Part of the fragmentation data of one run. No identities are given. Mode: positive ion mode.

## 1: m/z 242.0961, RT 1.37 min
242.0962 | 1.00 / 106.0649 | 0.01 / 201.0695 | 0.01

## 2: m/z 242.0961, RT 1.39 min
224.2037 | 1.00 / 225.2092 | 0.90 / 182.1786 | 0.44 / 157.0659 | 0.14 / 99.1159 | 0.12 / 197.9549 | 0.11 / 143.0967 | 0.11 / 154.1377 | 0.08 / 199.1744 | 0.08 / 223.1158 | 0.08 / 172.1642 | 0.07 / 184.1814 | 0.06 / 137.0343 | 0.06 / 226.0674 | 0.05 / 200.1082 | 0.04 / 227.2029 | 0.04 / 206.2108 | 0.04 / 101.0527 | 0.03 / 181.1919 | 0.03 / 200.9193 | 0.03

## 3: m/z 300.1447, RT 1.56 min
283.0993 | 1.00 / 282.1863 | 0.68 / 240.9548 | 0.36 / 117.0451 | 0.19 / 226.1789 | 0.12 / 168.1450 | 0.11 / 281.0982 | 0.11 / 256.1990 | 0.10 / 283.7548 | 0.10 / 141.0924 | 0.09 / 212.9389 | 0.09 / 220.2563 | 0.09 / 123.1342 | 0.09 / 241.9212 | 0.08 / 186.1856 | 0.08 / 227.0984 | 0.06 / 145.9227 | 0.06 / 246.1685 | 0.05 / 100.0842 | 0.04 / 161.1770 | 0.04 / 259.2132 | 0.04 / 254.1863 | 0.03 / 137.0829 | 0.03 / 255.3196 | 0.02

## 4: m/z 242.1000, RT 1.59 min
242.0962 | 1.00 / 106.0645 | 0.01 / 201.0683 | 0.01

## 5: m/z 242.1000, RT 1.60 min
224.0474 | 1.00 / 225.1559 | 0.39 / 206.1804 | 0.23 / 181.8817 | 0.21 / 80.9598 | 0.15 / 207.1105 | 0.13 / 100.0657 | 0.11 / 193.2204 | 0.10 / 123.0986 | 0.10 / 156.1325 | 0.10 / 85.1150 | 0.09 / 126.0347 | 0.09 / 127.0572 | 0.08 / 142.1431 | 0.08 / 196.1373 | 0.07 / 72.1024 | 0.07 / 183.1339 | 0.06 / 178.0194 | 0.06 / 168.1496 | 0.06 / 212.0683 | 0.05 / 88.0685 | 0.04 / 223.0755 | 0.04 / 198.1997 | 0.04 / 181.1387 | 0.03 / 155.0592 | 0.02

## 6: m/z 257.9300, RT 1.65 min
240.1736 | 1.00 / 241.1484 | 0.51 / 170.0260 | 0.24 / 211.0728 | 0.20 / 213.1224 | 0.17 / 144.0161 | 0.15 / 229.2603 | 0.14 / 216.2747 | 0.11 / 115.1475 | 0.10 / 151.9715 | 0.09 / 111.1505 | 0.08 / 196.9582 | 0.08 / 184.9415 | 0.07 / 81.0807 | 0.07 / 84.9798 | 0.07 / 114.1089 | 0.06 / 184.1031 | 0.06 / 137.0656 | 0.06 / 217.1451 | 0.05 / 156.1552 | 0.05 / 171.1055 | 0.05 / 71.0816 | 0.05 / 182.9521 | 0.04 / 177.8870 | 0.04 / 214.1110 | 0.03 / 153.0039 | 0.03 / 228.0195 | 0.02

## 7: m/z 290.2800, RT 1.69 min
273.1037 | 1.00 / 227.1554 | 0.26 / 169.1638 | 0.16 / 231.1366 | 0.08 / 219.2512 | 0.07 / 237.1543 | 0.05 / 166.1935 | 0.04 / 185.0721 | 0.04 / 142.9732 | 0.04 / 258.1411 | 0.04 / 176.1796 | 0.03 / 128.8755 | 0.03 / 207.0586 | 0.02 / 215.1388 | 0.02

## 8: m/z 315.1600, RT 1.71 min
297.0051 | 1.00 / 273.1272 | 0.78 / 256.9237 | 0.63 / 298.0012 | 0.52 / 233.1338 | 0.21 / 279.0327 | 0.16 / 229.1776 | 0.16 / 212.0317 | 0.16 / 255.1476 | 0.14 / 240.8167 | 0.12 / 186.9475 | 0.12 / 169.1251 | 0.12 / 184.1904 | 0.11 / 203.1087 | 0.11 / 130.9299 | 0.10 / 109.0172 | 0.10 / 182.0255 | 0.10 / 99.0277 | 0.09 / 255.7995 | 0.08 / 111.0325 | 0.08 / 243.8772 | 0.08 / 145.0857 | 0.08 / 121.0873 | 0.07 / 115.0520 | 0.07 / 201.0304 | 0.07 / 282.1543 | 0.07 / 185.0508 | 0.07 / 262.0645 | 0.07 / 271.8164 | 0.06 / 239.2431 | 0.06 / 258.2256 | 0.05 / 228.0267 | 0.05 / 175.0247 | 0.05 / 227.2038 | 0.05 / 170.0517 | 0.05 / 209.0537 | 0.04

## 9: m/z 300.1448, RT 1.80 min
283.1667 | 1.00 / 282.1147 | 0.61 / 254.2304 | 0.14 / 164.8771 | 0.10 / 215.0873 | 0.09 / 240.1277 | 0.07 / 184.0311 | 0.07 / 268.3328 | 0.07 / 242.2553 | 0.06 / 266.0646 | 0.06 / 196.2155 | 0.06 / 265.1054 | 0.06 / 252.0281 | 0.06 / 238.2824 | 0.05 / 122.9487 | 0.04 / 256.1184 | 0.04 / 258.2252 | 0.04 / 173.0442 | 0.04 / 110.0250 | 0.04 / 160.1181 | 0.04 / 210.0079 | 0.04 / 216.0395 | 0.04 / 121.8614 | 0.03 / 211.1391 | 0.03 / 212.0999 | 0.03 / 200.1295 | 0.03 / 188.0901 | 0.03

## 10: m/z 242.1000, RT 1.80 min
242.0961 | 1.00 / 106.0647 | 0.01 / 201.0695 | 0.01

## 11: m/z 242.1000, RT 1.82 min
224.1040 | 1.00 / 182.1244 | 0.44 / 225.2531 | 0.29 / 179.9776 | 0.27 / 111.1396 | 0.21 / 214.0287 | 0.18 / 156.1837 | 0.18 / 200.8960 | 0.16 / 181.0991 | 0.15 / 172.1207 | 0.15 / 223.1726 | 0.10 / 115.0348 | 0.10 / 125.0047 | 0.09 / 84.1024 | 0.07 / 233.1478 | 0.06 / 169.0799 | 0.05 / 153.9474 | 0.03 / 208.0753 | 0.03 / 86.0578 | 0.03 / 127.0669 | 0.03 / 210.1668 | 0.03 / 198.0148 | 0.02

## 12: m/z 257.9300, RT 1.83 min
257.9329 | 1.00 / 98.9752 | 0.34 / 214.9533 | 0.22 / 240.1954 | 0.19 / 186.0588 | 0.15 / 238.8810 | 0.14

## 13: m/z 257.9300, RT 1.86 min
240.1633 | 1.00 / 241.0714 | 0.53 / 239.2058 | 0.43 / 142.1257 | 0.12 / 184.1916 | 0.09 / 214.9258 | 0.08 / 200.2072 | 0.07 / 197.0396 | 0.06 / 216.1819 | 0.06 / 198.1223 | 0.06 / 216.7912 | 0.06 / 170.0022 | 0.05 / 126.0819 | 0.04 / 96.9353 | 0.03 / 133.9600 | 0.03 / 212.8149 | 0.03 / 186.0815 | 0.02 / 112.0412 | 0.02

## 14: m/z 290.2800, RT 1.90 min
273.2548 | 1.00 / 226.9477 | 0.31 / 254.9977 | 0.08 / 169.1710 | 0.07 / 207.2216 | 0.07 / 248.1494 | 0.07 / 231.2244 | 0.06 / 185.0054 | 0.05 / 128.9978 | 0.05 / 152.0310 | 0.03 / 244.2154 | 0.03 / 232.1563 | 0.03 / 146.9845 | 0.02 / 217.0432 | 0.02

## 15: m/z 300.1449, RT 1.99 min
283.1502 | 1.00 / 282.1064 | 0.94 / 240.2161 | 0.26 / 240.9302 | 0.18 / 258.1041 | 0.13 / 254.2805 | 0.11 / 186.1599 | 0.08 / 272.3151 | 0.07 / 215.0135 | 0.07 / 210.2117 | 0.07 / 242.1262 | 0.06 / 117.1318 | 0.06 / 256.2014 | 0.06 / 264.2480 | 0.05 / 291.8909 | 0.05 / 243.0205 | 0.04 / 201.1656 | 0.04 / 269.3053 | 0.04 / 218.9080 | 0.03 / 228.0361 | 0.03 / 98.8553 | 0.02 / 114.1141 | 0.02 / 255.2564 | 0.02

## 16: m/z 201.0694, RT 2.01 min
88.1193 | 1.00 / 159.0385 | 0.65 / 159.9240 | 0.64 / 183.1043 | 0.26 / 99.1303 | 0.24 / 155.0634 | 0.15 / 59.0310 | 0.09 / 93.1052 | 0.09 / 100.0491 | 0.09 / 172.1355 | 0.06 / 142.1215 | 0.06 / 141.1197 | 0.05 / 108.0933 | 0.03

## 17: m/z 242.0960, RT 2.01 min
242.0962 | 1.00 / 201.0692 | 0.02 / 106.0648 | 0.01 / 214.0900 | 0.01

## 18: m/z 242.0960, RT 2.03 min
224.2336 | 1.00 / 214.2432 | 0.23 / 155.1021 | 0.22 / 225.2022 | 0.14 / 183.1546 | 0.11 / 200.9371 | 0.09 / 182.2079 | 0.08 / 172.2088 | 0.07 / 185.1275 | 0.07 / 189.0347 | 0.05 / 156.9956 | 0.05 / 184.1744 | 0.05 / 199.8501 | 0.05 / 124.0452 | 0.05 / 168.8367 | 0.05 / 100.1319 | 0.04 / 198.1597 | 0.04 / 219.0041 | 0.04 / 171.2104 | 0.04 / 180.1642 | 0.03 / 181.1581 | 0.03 / 212.1671 | 0.03

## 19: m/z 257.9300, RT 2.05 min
257.9332 | 1.00 / 98.9752 | 0.69 / 186.0586 | 0.41 / 214.9540 | 0.40 / 142.1593 | 0.30 / 156.1730 | 0.24 / 238.8799 | 0.22

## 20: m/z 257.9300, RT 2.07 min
240.2137 | 1.00 / 211.2473 | 0.18 / 197.0463 | 0.16 / 198.2027 | 0.15 / 217.0008 | 0.14 / 228.0217 | 0.12 / 170.1212 | 0.11 / 188.2364 | 0.09 / 126.0957 | 0.08 / 215.9693 | 0.07 / 199.9982 | 0.06 / 223.2102 | 0.06 / 224.9088 | 0.06 / 186.1742 | 0.06 / 215.1245 | 0.06 / 222.1085 | 0.05 / 226.2855 | 0.05 / 168.0044 | 0.04 / 156.1132 | 0.04 / 145.9931 | 0.04 / 127.0485 | 0.03 / 199.1737 | 0.03 / 130.0134 | 0.03 / 88.0616 | 0.03 / 201.1493 | 0.03 / 141.1399 | 0.02

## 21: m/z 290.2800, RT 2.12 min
273.0328 | 1.00 / 272.3365 | 0.22 / 227.0783 | 0.22 / 231.0671 | 0.11 / 262.0628 | 0.06 / 165.1355 | 0.06 / 169.1762 | 0.06 / 232.0366 | 0.04 / 133.0860 | 0.04 / 174.0491 | 0.04 / 248.1187 | 0.03 / 249.8735 | 0.03 / 103.0824 | 0.03 / 216.1774 | 0.03 / 226.1410 | 0.03 / 245.0441 | 0.03 / 126.1638 | 0.03 / 234.1597 | 0.03 / 113.1074 | 0.03 / 127.0852 | 0.02 / 119.0181 | 0.02 / 125.0874 | 0.02

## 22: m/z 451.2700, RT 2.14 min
433.4518 | 1.00 / 392.8503 | 0.53 / 432.6815 | 0.29 / 391.0280 | 0.20 / 414.9506 | 0.19 / 353.0018 | 0.16 / 410.1135 | 0.13 / 382.4661 | 0.13 / 310.2104 | 0.13 / 353.8882 | 0.12 / 377.1516 | 0.12 / 369.0485 | 0.11 / 417.1462 | 0.11 / 371.0918 | 0.10 / 206.1822 | 0.09 / 365.9578 | 0.08 / 437.4365 | 0.08 / 405.2539 | 0.08 / 269.1199 | 0.08 / 439.9862 | 0.08 / 349.2695 | 0.06 / 336.8734 | 0.06 / 442.7649 | 0.06 / 429.3061 | 0.06 / 361.3648 | 0.06 / 279.1885 | 0.05 / 391.7055 | 0.04 / 263.1895 | 0.04 / 244.8991 | 0.04 / 270.0527 | 0.04 / 411.1140 | 0.04 / 388.8701 | 0.04 / 335.3691 | 0.04 / 409.4475 | 0.04 / 156.0890 | 0.04 / 352.1470 | 0.03

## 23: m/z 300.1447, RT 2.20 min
283.2211 | 1.00 / 282.2413 | 0.71 / 240.2579 | 0.14 / 256.1481 | 0.12 / 241.1165 | 0.10 / 229.2325 | 0.07 / 262.9561 | 0.06 / 199.1472 | 0.05 / 284.0354 | 0.05 / 111.0084 | 0.04 / 244.1734 | 0.04 / 264.1481 | 0.04 / 185.1716 | 0.04 / 213.1006 | 0.04 / 268.2377 | 0.03 / 266.7566 | 0.03 / 130.0329 | 0.03 / 158.0338 | 0.03 / 226.1992 | 0.03 / 186.1137 | 0.02 / 126.9498 | 0.02 / 109.8458 | 0.02 / 250.1238 | 0.02

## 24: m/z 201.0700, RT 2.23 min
183.2146 | 1.00 / 173.1278 | 0.84 / 155.0334 | 0.54 / 159.9919 | 0.38 / 143.0409 | 0.31 / 128.9763 | 0.22 / 114.0824 | 0.18 / 169.1181 | 0.16 / 141.1048 | 0.14

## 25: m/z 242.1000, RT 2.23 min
242.0966 | 1.00 / 106.0648 | 0.02

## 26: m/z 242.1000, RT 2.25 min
224.1708 | 1.00 / 225.1584 | 0.57 / 182.0898 | 0.35 / 186.1916 | 0.20 / 214.0818 | 0.16 / 210.1850 | 0.16 / 141.9923 | 0.14 / 114.1112 | 0.13 / 88.0588 | 0.11 / 212.1216 | 0.11 / 181.1070 | 0.10 / 113.1422 | 0.08 / 110.1056 | 0.07 / 122.0287 | 0.07 / 196.1021 | 0.07 / 206.1967 | 0.06 / 99.0144 | 0.06 / 106.0935 | 0.05 / 136.0229 | 0.04 / 200.1815 | 0.04 / 129.1039 | 0.04 / 225.9089 | 0.03 / 95.0710 | 0.03 / 109.0899 | 0.03

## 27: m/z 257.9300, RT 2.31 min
104.1069 | 1.00 / 257.9326 | 0.10 / 184.0739 | 0.06 / 142.1591 | 0.04 / 117.0770 | 0.04 / 142.9389 | 0.04

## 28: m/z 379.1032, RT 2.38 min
321.1240 | 1.00 / 370.7895 | 0.19 / 361.2822 | 0.18 / 362.3324 | 0.07 / 360.4304 | 0.05 / 287.3126 | 0.04 / 319.2198 | 0.04 / 343.1650 | 0.03 / 333.2707 | 0.03 / 337.3955 | 0.03 / 336.0851 | 0.03 / 307.2883 | 0.03 / 320.1978 | 0.03 / 347.1699 | 0.03 / 321.9786 | 0.03 / 305.2307 | 0.02 / 338.1805 | 0.02 / 277.3479 | 0.02

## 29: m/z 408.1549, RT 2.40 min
321.0500 | 1.00 / 195.0419 | 0.64 / 165.0311 | 0.06

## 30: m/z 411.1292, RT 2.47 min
227.0683 | 1.00 / 127.0157 | 0.23 / 351.1305 | 0.16 / 369.1419 | 0.16 / 353.0772 | 0.15 / 197.0571 | 0.14 / 368.2289 | 0.09 / 133.0859 | 0.06 / 126.0826 | 0.04 / 120.1235 | 0.04 / 237.1018 | 0.04 / 96.0983 | 0.04 / 114.9937 | 0.03 / 114.9899 | 0.03

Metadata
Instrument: LTQ Velos ETD
This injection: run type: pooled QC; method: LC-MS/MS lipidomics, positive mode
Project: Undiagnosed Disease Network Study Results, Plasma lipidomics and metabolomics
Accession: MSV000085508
